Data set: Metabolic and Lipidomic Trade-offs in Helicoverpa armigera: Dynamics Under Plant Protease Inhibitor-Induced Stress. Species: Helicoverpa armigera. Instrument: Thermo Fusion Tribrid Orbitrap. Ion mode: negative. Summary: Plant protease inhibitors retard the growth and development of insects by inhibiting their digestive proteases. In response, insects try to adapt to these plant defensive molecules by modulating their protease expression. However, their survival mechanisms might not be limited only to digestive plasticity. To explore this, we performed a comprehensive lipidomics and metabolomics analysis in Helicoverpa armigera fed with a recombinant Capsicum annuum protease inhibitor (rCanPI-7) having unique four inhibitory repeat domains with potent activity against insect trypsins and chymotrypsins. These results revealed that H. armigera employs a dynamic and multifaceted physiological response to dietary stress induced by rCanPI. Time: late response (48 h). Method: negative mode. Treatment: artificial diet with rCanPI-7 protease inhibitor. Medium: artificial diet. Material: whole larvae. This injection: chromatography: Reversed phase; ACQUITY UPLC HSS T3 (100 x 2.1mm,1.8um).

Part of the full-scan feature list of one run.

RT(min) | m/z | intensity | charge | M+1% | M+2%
1.84 | 761.5464 | 2.2e4 | - | - | -
1.84 | 876.5381 | 1.9e4 | 1 | 65 | -
1.84 | 315.2635 | 1.5e4 | - | - | -
1.84 | 507.2929 | 1.5e4 | - | - | -
1.84 | 1024.5929 | 1.4e4 | - | - | -
1.84 | 913.5594 | 1.3e4 | - | - | -
1.84 | 312.9716 | 1.3e4 | - | - | -
1.84 | 314.9687 | 1.2e4 | - | - | -
1.84 | 415.1799 | 1.1e4 | - | - | -
1.84 | 517.3074 | 1.0e4 | - | - | -
1.87 | 830.5331 | 1.1e5 | 1 | 47 | 13
1.87 | 462.2639 | 9.4e4 | - | - | -
1.87 | 483.3334 | 7.3e4 | 1 | 28 | -
1.87 | 421.2278 | 4.7e4 | - | - | -
1.87 | 391.2378 | 3.5e4 | 1 | 28 | 41
1.87 | 397.2274 | 3.5e4 | - | - | -
1.87 | 455.1870 | 2.8e4 | - | - | -
1.87 | 672.2096 | 2.7e4 | 1 | 36 | -
1.87 | 711.5298 | 2.4e4 | 1 | 44 | -
1.87 | 863.5432 | 2.3e4 | 1 | 53 | -
1.87 | 634.3494 | 2.3e4 | - | - | -
1.87 | 1028.5509 | 2.0e4 | 1 | 45 | -
1.87 | 515.2454 | 2.0e4 | - | - | -
1.87 | 872.5796 | 1.9e4 | 1 | 70 | -
1.87 | 583.2899 | 1.8e4 | - | - | -
1.87 | 355.2481 | 1.7e4 | - | - | -
1.87 | 355.2718 | 1.7e4 | - | - | -
1.87 | 467.2898 | 1.7e4 | - | - | -
1.87 | 436.2469 | 1.6e4 | - | - | -
1.87 | 1128.5605 | 1.3e4 | - | - | -
1.87 | 681.4542 | 1.2e4 | - | - | -
1.87 | 619.3139 | 1.1e4 | - | - | -
1.87 | 415.3188 | 1.1e4 | - | - | -
1.90 | 575.2613 | 6.0e4 | 1 | 25 | -
1.90 | 698.2919 | 4.2e4 | 1 | 37 | -
1.90 | 532.2231 | 2.3e4 | - | - | -
1.90 | 270.2081 | 2.1e4 | - | - | -
1.90 | 1107.4924 | 2.0e4 | 1 | 49 | -
1.90 | 473.2672 | 1.9e4 | - | - | -
1.90 | 766.2798 | 1.5e4 | - | - | -
